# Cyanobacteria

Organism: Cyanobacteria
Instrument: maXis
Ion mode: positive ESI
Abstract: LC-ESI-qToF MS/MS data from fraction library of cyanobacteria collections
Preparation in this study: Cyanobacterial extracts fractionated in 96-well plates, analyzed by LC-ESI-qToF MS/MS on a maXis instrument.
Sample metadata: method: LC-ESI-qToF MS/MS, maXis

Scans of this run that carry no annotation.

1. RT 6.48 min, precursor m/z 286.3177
109.100 : 66.7
135.113 : 93.3
144.100 : 100.0
149.094 : 75.0
157.111 : 98.3
175.117 : 93.3
198.134 : 65.0
215.064 : 86.6
243.071 : 68.3
247.026 : 65.0
260.122 : 63.3
263.082 : 76.7
268.205 : 85.0
269.223 : 73.3
278.082 : 83.3
283.958 : 75.0
284.286 : 68.3
284.331 : 95.0

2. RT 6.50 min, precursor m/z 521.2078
166.087 : 9.4
206.098 : 10.9
208.118 : 15.6
220.116 : 29.5
234.128 : 9.2
235.132 : 9.2
246.133 : 41.1
247.132 : 10.2
263.156 : 100.0
264.147 : 29.1
265.142 : 10.5
265.163 : 19.4
272.193 : 9.4
387.244 : 96.4
388.247 : 9.1
409.230 : 50.1
410.241 : 24.2
411.234 : 16.0

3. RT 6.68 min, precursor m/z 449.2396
144.077 : 41.7
152.054 : 43.9
168.060 : 42.4
178.067 : 44.7
178.139 : 40.2
198.105 : 39.4
246.135 : 100.0
263.081 : 43.9
280.118 : 90.9
283.126 : 42.4
307.127 : 65.2
309.123 : 43.2
369.234 : 59.1
372.175 : 46.2
399.236 : 44.7
402.889 : 40.2
436.199 : 42.4
441.202 : 42.4

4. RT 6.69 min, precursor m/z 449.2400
113.039 : 25.5
119.089 : 23.8
125.028 : 24.7
138.042 : 52.8
157.068 : 31.1
180.081 : 33.6
218.099 : 23.8
234.132 : 28.9
246.133 : 100.0
273.137 : 31.1
280.120 : 86.4
281.123 : 46.4
307.126 : 88.1
308.117 : 54.5
327.137 : 26.4
343.225 : 23.4
410.698 : 23.0
447.230 : 41.3

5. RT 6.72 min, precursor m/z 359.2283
112.921 : 9.5
152.092 : 9.7
166.078 : 9.2
203.141 : 9.7
205.117 : 14.6
231.138 : 27.8
232.144 : 18.3
271.161 : 21.4
272.174 : 100.0
273.176 : 15.7
289.174 : 10.8
312.173 : 11.3
313.175 : 47.8
314.183 : 12.3
342.213 : 18.0
357.148 : 13.6
357.297 : 13.1
357.359 : 9.7

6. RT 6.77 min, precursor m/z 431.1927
105.069 : 40.3
152.050 : 41.9
158.959 : 40.3
161.091 : 42.7
178.054 : 55.6
185.131 : 38.7
192.083 : 49.2
207.096 : 49.2
226.951 : 97.6
232.121 : 39.5
256.097 : 39.5
257.120 : 45.2
261.152 : 44.4
312.309 : 53.2
316.174 : 100.0
317.170 : 78.2
351.254 : 41.1
429.312 : 41.1

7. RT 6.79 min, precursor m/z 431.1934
105.075 : 28.1
124.117 : 27.6
204.086 : 27.6
218.106 : 28.7
225.056 : 30.3
226.950 : 40.0
229.100 : 28.1
230.104 : 34.1
245.082 : 30.3
268.126 : 27.0
298.165 : 30.3
309.106 : 33.0
316.175 : 100.0
317.180 : 42.2
353.196 : 32.4
364.152 : 27.6
413.153 : 27.6
429.326 : 41.1

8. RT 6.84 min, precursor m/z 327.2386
104.080 : 67.2
106.966 : 73.1
125.097 : 100.0
145.113 : 85.1
155.102 : 73.1
159.115 : 80.6
163.153 : 74.6
186.232 : 68.7
187.152 : 80.6
194.197 : 68.7
209.139 : 68.7
233.062 : 65.7
249.182 : 82.1
257.152 : 65.7
263.198 : 74.6
285.274 : 83.6
297.127 : 65.7
325.266 : 73.1

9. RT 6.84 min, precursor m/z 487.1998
109.079 : 77.1
140.020 : 67.2
145.110 : 74.3
151.046 : 64.3
177.121 : 62.9
204.098 : 74.3
242.162 : 70.0
285.095 : 64.3
295.145 : 61.4
335.208 : 91.4
367.222 : 84.3
368.218 : 67.2
391.137 : 78.6
418.243 : 62.9
428.790 : 64.3
431.269 : 75.7
472.227 : 78.6
485.296 : 100.0

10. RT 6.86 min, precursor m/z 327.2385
95.101 : 90.1
109.102 : 100.0
117.076 : 50.5
121.100 : 51.6
145.099 : 51.6
186.224 : 53.9
199.124 : 61.5
203.180 : 55.0
207.082 : 65.9
207.107 : 60.4
215.029 : 53.9
221.189 : 74.7
245.075 : 64.9
253.221 : 53.9
284.299 : 52.8
286.312 : 58.3
318.198 : 55.0
325.211 : 67.0

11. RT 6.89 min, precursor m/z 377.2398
100.988 : 62.7
105.071 : 52.7
159.042 : 47.3
159.125 : 51.7
201.130 : 45.1
251.165 : 45.1
278.201 : 49.4
280.966 : 44.0
289.158 : 45.1
309.206 : 100.0
310.211 : 50.6
320.228 : 47.3
331.167 : 47.3
340.816 : 74.7
355.747 : 53.9
375.130 : 49.4
375.230 : 72.6
375.292 : 53.9

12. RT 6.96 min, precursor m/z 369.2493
75.965 : 19.4
109.017 : 18.6
137.059 : 18.6
165.093 : 25.6
172.035 : 21.5
173.093 : 21.5
173.126 : 25.2
249.073 : 19.0
253.144 : 19.4
265.141 : 100.0
322.904 : 20.7
323.232 : 27.3
327.228 : 68.6
328.229 : 46.3
329.184 : 22.3
351.229 : 21.1
367.189 : 19.4
367.243 : 22.7

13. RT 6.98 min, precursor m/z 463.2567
138.041 : 30.5
152.051 : 18.6
166.068 : 23.5
173.075 : 16.5
177.126 : 19.8
193.098 : 25.6
204.087 : 37.2
246.131 : 49.4
247.133 : 30.8
263.234 : 17.7
280.122 : 78.9
281.121 : 45.4
282.117 : 21.3
284.152 : 16.5
293.124 : 22.3
322.132 : 100.0
387.245 : 30.2
440.870 : 16.2

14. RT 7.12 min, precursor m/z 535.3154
109.073 : 4.0
164.056 : 4.0
166.071 : 4.0
166.925 : 4.1
226.147 : 4.5
248.147 : 100.0
249.148 : 16.6
250.145 : 6.1
251.154 : 4.1
310.088 : 4.1
311.182 : 4.7
338.919 : 4.2
415.180 : 7.1
416.204 : 5.9
433.196 : 19.5
435.196 : 5.9
530.331 : 4.0
532.215 : 4.1

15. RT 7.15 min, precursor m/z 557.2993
152.055 : 62.3
175.095 : 66.2
242.160 : 81.8
250.084 : 70.1
259.093 : 67.5
278.135 : 68.8
279.224 : 81.8
327.311 : 80.5
345.233 : 76.6
357.667 : 62.3
373.444 : 80.5
375.176 : 80.5
377.859 : 75.3
409.220 : 64.9
551.764 : 63.6
554.290 : 100.0
555.183 : 63.6
555.405 : 70.1

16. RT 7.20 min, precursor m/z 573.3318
109.103 : 100.0
127.107 : 20.1
171.063 : 23.1
205.054 : 20.1
220.115 : 23.6
234.148 : 21.8
261.140 : 20.1
262.083 : 20.1
271.078 : 33.6
280.115 : 34.5
322.124 : 25.3
333.020 : 21.4
370.095 : 24.9
434.208 : 24.0
482.792 : 23.1
525.759 : 21.4
553.457 : 20.1
569.342 : 21.0

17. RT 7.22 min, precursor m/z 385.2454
177.090 : 10.1
178.094 : 18.3
181.082 : 9.9
204.108 : 11.4
218.129 : 18.0
257.150 : 54.1
258.156 : 12.4
261.149 : 11.2
297.180 : 24.6
298.190 : 97.8
299.196 : 15.1
315.190 : 16.1
316.199 : 9.9
327.192 : 19.7
339.194 : 100.0
340.196 : 32.5
367.221 : 31.2
368.234 : 12.4

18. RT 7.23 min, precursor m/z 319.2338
66.906 : 63.3
109.100 : 46.7
149.104 : 51.1
180.091 : 46.7
181.115 : 63.3
189.085 : 58.9
191.077 : 44.5
203.173 : 52.2
211.210 : 52.2
237.880 : 44.5
239.161 : 51.1
277.223 : 45.6
280.119 : 58.9
301.223 : 51.1
317.106 : 45.6
317.134 : 53.3
317.208 : 100.0
317.310 : 44.5

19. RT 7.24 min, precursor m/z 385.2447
135.056 : 7.6
177.052 : 8.0
178.064 : 8.1
217.073 : 8.2
257.099 : 13.5
269.101 : 8.8
279.052 : 8.2
298.134 : 32.3
299.136 : 10.1
309.121 : 9.3
310.147 : 9.5
313.114 : 8.5
327.128 : 10.5
328.131 : 8.8
339.125 : 100.0
340.124 : 32.3
367.148 : 37.1
368.153 : 8.7

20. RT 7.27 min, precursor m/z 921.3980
158.069 : 41.9
158.933 : 49.5
211.021 : 53.8
228.090 : 48.7
229.028 : 43.6
277.112 : 42.7
278.036 : 41.0
288.051 : 77.8
306.969 : 44.4
439.113 : 41.0
505.054 : 100.0
566.403 : 53.0
583.853 : 41.9
666.851 : 42.7
727.862 : 53.8
741.032 : 41.9
870.717 : 43.6
895.271 : 67.5

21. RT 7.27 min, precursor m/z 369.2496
118.949 : 37.2
139.008 : 81.8
147.089 : 48.8
151.117 : 38.8
170.005 : 65.3
178.038 : 44.6
179.074 : 43.8
198.103 : 43.0
219.036 : 37.2
235.082 : 69.4
239.064 : 49.6
289.196 : 62.8
301.180 : 39.7
324.266 : 46.3
327.172 : 41.3
332.108 : 44.6
367.148 : 100.0
367.215 : 91.7

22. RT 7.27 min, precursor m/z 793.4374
158.935 : 54.8
211.099 : 59.2
226.918 : 66.6
231.028 : 59.2
246.137 : 68.8
264.050 : 91.4
278.059 : 71.0
320.174 : 62.4
325.069 : 57.0
329.153 : 62.4
341.158 : 83.9
343.175 : 77.4
409.119 : 62.4
410.114 : 100.0
417.120 : 65.6
454.180 : 59.2
473.092 : 74.2
662.170 : 55.9

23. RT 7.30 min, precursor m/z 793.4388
110.104 : 73.9
165.121 : 72.6
200.088 : 73.9
240.162 : 67.1
251.178 : 71.2
278.104 : 80.8
321.259 : 75.3
365.129 : 75.3
371.210 : 100.0
379.257 : 68.5
382.191 : 67.1
409.207 : 86.3
417.212 : 71.2
421.195 : 87.7
445.952 : 71.2
475.196 : 95.8
588.807 : 87.7
789.418 : 90.4

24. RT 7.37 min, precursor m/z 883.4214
165.127 : 15.5
248.147 : 100.0
249.148 : 13.8
278.104 : 32.3
279.110 : 12.7
280.104 : 14.5
281.133 : 20.5
293.107 : 12.4
295.127 : 34.0
319.226 : 13.2
337.252 : 15.1
385.228 : 15.6
399.192 : 13.7
417.202 : 82.9
418.204 : 25.9
434.196 : 16.3
449.187 : 12.5
465.181 : 11.6

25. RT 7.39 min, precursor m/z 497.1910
125.029 : 30.2
138.036 : 100.0
139.037 : 33.1
149.029 : 21.7
152.050 : 45.8
161.139 : 21.7
165.059 : 34.7
166.062 : 23.0
178.066 : 33.1
180.083 : 45.8
192.083 : 39.7
218.109 : 24.1
246.128 : 33.3
247.136 : 65.9
248.143 : 23.5
278.104 : 30.4
358.080 : 48.7
385.241 : 24.3

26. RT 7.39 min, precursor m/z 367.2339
121.097 : 50.5
151.017 : 50.5
159.977 : 47.6
170.065 : 44.8
181.126 : 58.1
191.041 : 45.7
235.135 : 100.0
241.069 : 43.8
273.187 : 41.9
275.078 : 42.9
295.136 : 49.5
321.104 : 41.0
324.249 : 48.6
327.230 : 58.1
329.171 : 89.6
365.143 : 44.8
365.257 : 96.2
365.312 : 73.4

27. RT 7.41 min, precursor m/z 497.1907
125.028 : 30.8
138.037 : 78.3
152.055 : 21.3
190.068 : 18.1
192.082 : 17.5
195.105 : 24.1
204.082 : 20.1
206.100 : 20.1
218.098 : 21.3
219.109 : 20.5
246.130 : 33.3
247.137 : 50.5
248.140 : 30.4
278.104 : 26.2
279.116 : 25.0
358.078 : 100.0
360.071 : 20.9
451.191 : 20.7

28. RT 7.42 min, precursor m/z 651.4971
165.095 : 6.5
181.104 : 8.1
211.034 : 6.2
223.139 : 7.2
235.131 : 41.4
236.136 : 9.5
282.124 : 7.7
319.224 : 8.1
335.193 : 9.2
337.156 : 8.7
337.235 : 100.0
338.140 : 8.4
338.239 : 35.4
341.176 : 7.1
347.203 : 6.8
417.496 : 6.4
451.295 : 7.0
649.393 : 8.5

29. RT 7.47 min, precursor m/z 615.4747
184.898 : 7.5
193.133 : 8.7
207.098 : 7.0
282.170 : 8.2
317.215 : 8.3
319.170 : 9.9
319.223 : 100.0
320.228 : 31.9
347.057 : 7.2
354.030 : 8.5
402.973 : 7.4
423.209 : 7.2
463.316 : 7.9
474.209 : 8.2
530.302 : 7.2
537.298 : 8.2
600.263 : 7.2
613.339 : 13.1

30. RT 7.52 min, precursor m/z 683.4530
109.060 : 8.6
252.877 : 9.7
269.967 : 8.4
278.102 : 16.0
286.185 : 10.0
287.199 : 8.8
319.220 : 44.5
320.230 : 12.6
323.257 : 8.4
351.236 : 10.9
353.212 : 100.0
354.211 : 35.2
354.307 : 9.0
355.212 : 15.5
357.242 : 9.0
385.230 : 13.1
389.242 : 8.4
681.358 : 10.5

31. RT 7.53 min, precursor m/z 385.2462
155.031 : 31.8
179.066 : 100.0
202.116 : 11.5
215.053 : 12.3
219.095 : 11.5
259.135 : 10.0
262.166 : 12.1
273.028 : 36.2
279.167 : 13.6
309.204 : 11.5
314.080 : 13.8
327.234 : 14.4
335.255 : 47.1
350.264 : 10.5
367.229 : 15.9
382.292 : 10.5
383.218 : 11.1
383.274 : 42.7

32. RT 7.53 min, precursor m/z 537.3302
138.036 : 10.0
178.071 : 9.8
193.122 : 10.4
232.112 : 11.0
248.103 : 11.0
248.146 : 100.0
249.151 : 24.4
250.144 : 24.2
268.042 : 11.2
401.199 : 11.2
435.209 : 23.8
453.233 : 12.8
455.229 : 16.1
469.655 : 11.0
497.262 : 9.8
507.496 : 11.8
512.302 : 10.2
535.304 : 16.7

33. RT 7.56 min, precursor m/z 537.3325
124.119 : 8.1
138.033 : 12.0
206.098 : 10.3
248.146 : 100.0
249.150 : 21.4
250.150 : 13.7
267.160 : 18.0
268.176 : 8.1
269.121 : 8.8
273.195 : 8.8
285.170 : 19.0
303.183 : 11.4
435.211 : 25.5
453.210 : 9.4
480.997 : 12.7
495.367 : 8.6
534.411 : 10.4
535.308 : 11.1

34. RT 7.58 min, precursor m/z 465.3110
125.031 : 100.0
138.035 : 74.6
151.046 : 34.3
153.065 : 26.9
165.056 : 33.3
179.075 : 30.6
180.083 : 32.9
204.077 : 35.2
214.154 : 32.4
232.114 : 44.0
246.131 : 46.8
247.137 : 63.9
278.104 : 42.6
284.048 : 26.9
351.156 : 51.9
397.668 : 26.9
409.247 : 28.7
463.324 : 25.9

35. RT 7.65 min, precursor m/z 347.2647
119.092 : 57.9
135.027 : 46.3
158.093 : 48.4
176.045 : 56.8
179.142 : 46.3
184.050 : 82.1
203.141 : 45.3
235.141 : 47.4
262.125 : 50.5
276.178 : 45.3
281.182 : 45.3
285.223 : 46.3
304.176 : 100.0
308.276 : 47.4
309.227 : 46.3
345.148 : 47.4
345.186 : 53.7
345.237 : 99.0

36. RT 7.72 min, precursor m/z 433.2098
107.085 : 28.5
116.045 : 31.5
124.020 : 38.5
138.036 : 43.0
157.084 : 31.0
181.091 : 45.0
195.082 : 27.0
206.101 : 36.5
226.944 : 34.0
249.144 : 47.0
280.139 : 27.0
309.107 : 100.0
310.106 : 33.5
312.096 : 35.0
333.669 : 28.0
415.195 : 44.5
416.189 : 37.0
431.275 : 39.0

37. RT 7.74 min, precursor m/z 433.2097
105.075 : 24.6
206.098 : 19.6
226.955 : 43.1
230.098 : 33.3
242.170 : 19.6
249.140 : 44.2
309.110 : 100.0
310.121 : 21.4
312.116 : 21.1
317.159 : 20.7
347.269 : 20.0
386.207 : 20.0
405.197 : 24.9
410.678 : 20.0
415.182 : 48.8
417.190 : 21.1
426.203 : 19.6
430.303 : 19.3

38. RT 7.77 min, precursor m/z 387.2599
150.065 : 9.3
157.103 : 9.9
181.089 : 9.9
192.112 : 10.4
204.117 : 10.6
217.119 : 22.6
218.140 : 14.8
221.120 : 13.5
255.204 : 9.6
258.159 : 100.0
259.160 : 18.5
262.166 : 14.5
299.163 : 45.6
301.173 : 9.8
327.230 : 11.8
369.238 : 22.6
385.241 : 32.7
387.255 : 70.2

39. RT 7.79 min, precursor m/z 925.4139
441.213 : 3.0
505.159 : 3.7
507.172 : 5.6
508.184 : 5.1
922.005 : 15.2
923.013 : 9.0
923.389 : 100.0

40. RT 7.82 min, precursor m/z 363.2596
158.090 : 8.8
167.065 : 10.2
227.183 : 9.3
231.237 : 10.0
233.147 : 8.4
233.193 : 11.9
234.159 : 100.0
235.158 : 18.7
247.167 : 14.0
266.139 : 8.6
275.162 : 44.3
276.165 : 22.9
278.110 : 9.8
345.241 : 11.7
346.245 : 14.2
347.243 : 9.8
361.161 : 10.2
361.253 : 11.9

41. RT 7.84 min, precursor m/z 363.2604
135.079 : 12.2
233.151 : 7.8
234.160 : 100.0
235.167 : 14.7
245.152 : 6.3
247.163 : 5.7
249.143 : 6.6
253.139 : 5.8
263.159 : 5.6
266.139 : 5.0
275.162 : 69.9
276.162 : 17.2
277.164 : 5.7
305.253 : 6.2
331.228 : 5.3
345.236 : 17.0
346.247 : 5.6
361.233 : 9.3

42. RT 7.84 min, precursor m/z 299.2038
121.099 : 45.0
122.095 : 61.0
140.157 : 64.0
149.140 : 48.0
150.138 : 100.0
157.121 : 55.0
158.135 : 50.0
161.096 : 46.0
164.156 : 46.0
182.160 : 47.0
185.147 : 69.0
210.202 : 61.0
220.214 : 72.0
238.236 : 91.0
251.199 : 79.0
256.238 : 67.0
281.189 : 47.0
290.712 : 50.0

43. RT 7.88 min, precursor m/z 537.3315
95.089 : 7.0
111.031 : 5.0
124.117 : 5.5
138.036 : 5.1
166.070 : 5.8
180.084 : 5.3
192.086 : 6.1
206.099 : 13.0
207.170 : 5.6
248.147 : 100.0
249.150 : 29.1
278.109 : 5.4
294.121 : 5.1
369.166 : 5.4
428.205 : 5.4
435.214 : 11.1
437.191 : 5.8
534.312 : 6.7

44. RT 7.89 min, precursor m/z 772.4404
125.106 : 35.4
163.109 : 49.2
202.065 : 30.4
234.181 : 30.9
245.120 : 34.8
246.135 : 51.4
276.078 : 38.7
278.103 : 100.0
279.104 : 33.2
300.964 : 32.6
310.075 : 45.8
312.081 : 31.5
387.249 : 49.7
428.260 : 62.4
457.187 : 37.6
470.721 : 31.5
476.179 : 38.1
633.369 : 33.7

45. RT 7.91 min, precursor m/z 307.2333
125.101 : 15.4
125.137 : 16.9
127.112 : 13.3
131.081 : 16.9
146.112 : 18.4
149.025 : 13.6
203.181 : 15.4
210.084 : 15.1
221.128 : 13.3
246.227 : 13.6
249.178 : 14.2
259.250 : 15.1
274.141 : 13.6
284.028 : 13.9
305.104 : 14.2
305.157 : 100.0
305.203 : 25.0
305.250 : 25.3

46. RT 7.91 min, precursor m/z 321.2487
130.963 : 14.4
149.097 : 13.3
167.919 : 16.2
199.126 : 14.8
201.096 : 15.1
236.948 : 15.5
240.183 : 21.0
253.212 : 17.7
259.202 : 18.8
277.223 : 18.1
283.127 : 17.7
319.190 : 19.9
319.225 : 100.0

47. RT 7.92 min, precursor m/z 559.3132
134.054 : 55.8
164.117 : 54.7
187.148 : 58.1
219.112 : 53.5
220.933 : 87.2
259.128 : 74.4
263.134 : 54.7
274.155 : 54.7
287.020 : 53.5
379.911 : 65.1
424.931 : 53.5
437.227 : 57.0
467.141 : 59.3
475.213 : 100.0
482.534 : 53.5
484.161 : 73.3
511.170 : 70.9
520.821 : 70.9

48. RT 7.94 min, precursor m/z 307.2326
101.096 : 10.5
136.122 : 11.3
139.153 : 10.7
147.121 : 9.3
163.148 : 10.3
165.128 : 9.1
165.165 : 10.5
249.909 : 10.1
256.139 : 9.3
259.208 : 9.3
262.724 : 9.9
263.173 : 11.1
273.260 : 23.2
288.907 : 11.5
291.269 : 11.5
305.159 : 100.0
305.261 : 13.7
305.297 : 12.5

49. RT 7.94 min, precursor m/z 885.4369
149.096 : 10.5
165.127 : 12.7
206.104 : 11.3
248.145 : 100.0
278.103 : 50.0
279.109 : 12.9
280.106 : 10.9
281.132 : 24.1
295.127 : 41.1
296.141 : 10.8
354.214 : 12.7
399.188 : 14.6
401.206 : 21.2
417.205 : 58.9
418.204 : 17.3
419.220 : 30.5
420.228 : 11.0
421.227 : 31.0

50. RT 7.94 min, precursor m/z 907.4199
226.947 : 19.4
440.185 : 17.3
441.213 : 17.9
442.209 : 21.1
453.177 : 49.5
454.173 : 17.7
455.176 : 34.3
457.194 : 34.5
459.212 : 43.1
460.216 : 16.0
461.209 : 16.8
471.175 : 49.2
473.188 : 32.2
474.192 : 31.3
489.184 : 88.1
490.186 : 33.9
491.197 : 100.0
492.201 : 45.0

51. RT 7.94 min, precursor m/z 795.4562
145.099 : 63.5
169.109 : 59.5
178.998 : 77.1
182.007 : 71.6
190.115 : 63.5
194.111 : 64.9
230.135 : 74.3
244.124 : 62.2
278.099 : 100.0
373.252 : 68.9
374.256 : 60.8
411.182 : 67.6
419.229 : 89.2
473.305 : 62.2
475.214 : 74.3
507.191 : 60.8
793.412 : 83.8
793.475 : 64.9

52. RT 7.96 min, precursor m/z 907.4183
439.185 : 12.4
441.209 : 14.2
453.166 : 22.4
455.176 : 18.5
457.199 : 14.0
459.203 : 38.2
471.175 : 32.0
472.182 : 16.6
473.191 : 28.8
474.192 : 15.6
489.185 : 100.0
490.187 : 41.8
491.197 : 96.0
492.200 : 17.4
493.193 : 14.5
529.288 : 13.3
904.518 : 20.9
905.527 : 12.1

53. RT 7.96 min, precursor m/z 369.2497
131.097 : 100.0
141.041 : 72.7
155.117 : 70.9
181.013 : 90.9
192.082 : 85.4
209.131 : 74.5
217.123 : 83.6
235.062 : 94.5
246.074 : 81.8
248.144 : 78.2
253.101 : 80.0
281.109 : 80.0
290.305 : 76.4
291.197 : 78.2
323.221 : 81.8
329.247 : 74.5
340.125 : 80.0
351.314 : 85.4

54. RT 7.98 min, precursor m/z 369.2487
122.100 : 43.2
124.115 : 40.8
129.994 : 42.4
173.101 : 35.2
206.158 : 56.0
214.135 : 44.8
216.054 : 40.0
216.142 : 40.0
226.036 : 35.2
265.222 : 36.0
299.199 : 54.4
300.201 : 44.0
310.218 : 37.6
311.154 : 41.6
323.123 : 36.8
346.232 : 36.0
367.236 : 38.4
367.269 : 100.0

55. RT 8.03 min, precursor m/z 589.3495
121.058 : 52.1
153.154 : 50.0
165.087 : 51.1
175.075 : 50.0
193.084 : 53.1
208.165 : 59.4
227.070 : 75.0
251.153 : 55.2
288.222 : 48.9
346.107 : 53.1
430.890 : 48.9
461.299 : 47.9
464.213 : 48.9
527.339 : 90.6
545.337 : 100.0
546.351 : 63.5
586.478 : 48.9
587.472 : 64.6

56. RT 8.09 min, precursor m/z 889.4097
101.998 : 33.9
247.133 : 53.0
278.100 : 51.4
280.112 : 56.3
288.100 : 67.2
310.084 : 35.5
425.209 : 31.7
428.259 : 33.9
439.207 : 80.3
442.279 : 37.2
473.177 : 33.9
505.163 : 100.0
506.157 : 67.2
861.396 : 71.6
862.406 : 47.5
863.400 : 36.6
864.388 : 36.6
885.454 : 32.2

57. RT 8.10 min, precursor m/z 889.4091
278.116 : 17.3
288.101 : 16.9
302.122 : 17.3
407.208 : 13.7
439.201 : 44.6
440.208 : 23.5
441.207 : 21.3
473.170 : 67.5
475.182 : 15.7
477.160 : 15.3
505.159 : 71.7
506.166 : 16.7
507.149 : 32.5
774.382 : 14.7
775.376 : 31.7
810.708 : 13.7
861.391 : 100.0
862.390 : 56.8

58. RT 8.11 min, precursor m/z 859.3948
153.036 : 37.1
170.995 : 37.1
213.090 : 40.9
248.128 : 43.2
258.093 : 44.7
260.924 : 40.9
278.093 : 42.5
279.106 : 45.5
383.194 : 40.9
410.200 : 72.8
419.219 : 42.5
441.206 : 39.4
474.153 : 40.9
475.146 : 100.0
476.143 : 62.9
728.869 : 37.9
855.394 : 50.8
856.450 : 66.7

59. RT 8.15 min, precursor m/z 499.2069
125.029 : 35.3
138.038 : 100.0
152.050 : 19.6
164.053 : 16.1
165.055 : 27.1
180.082 : 17.3
195.106 : 28.5
206.100 : 22.3
246.131 : 78.3
247.138 : 60.5
248.146 : 24.6
278.102 : 35.9
279.112 : 24.0
310.077 : 16.5
358.081 : 77.1
359.081 : 26.0
362.930 : 22.9
496.313 : 16.1

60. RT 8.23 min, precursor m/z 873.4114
270.186 : 4.0
318.098 : 3.8
394.203 : 6.7
407.212 : 10.4
421.175 : 8.3
422.170 : 5.1
423.178 : 3.8
439.185 : 22.5
440.191 : 4.0
441.181 : 6.3
442.198 : 3.9
457.194 : 100.0
458.196 : 26.5
459.191 : 11.9
459.305 : 3.4
489.172 : 4.7
490.169 : 4.5
663.956 : 3.8
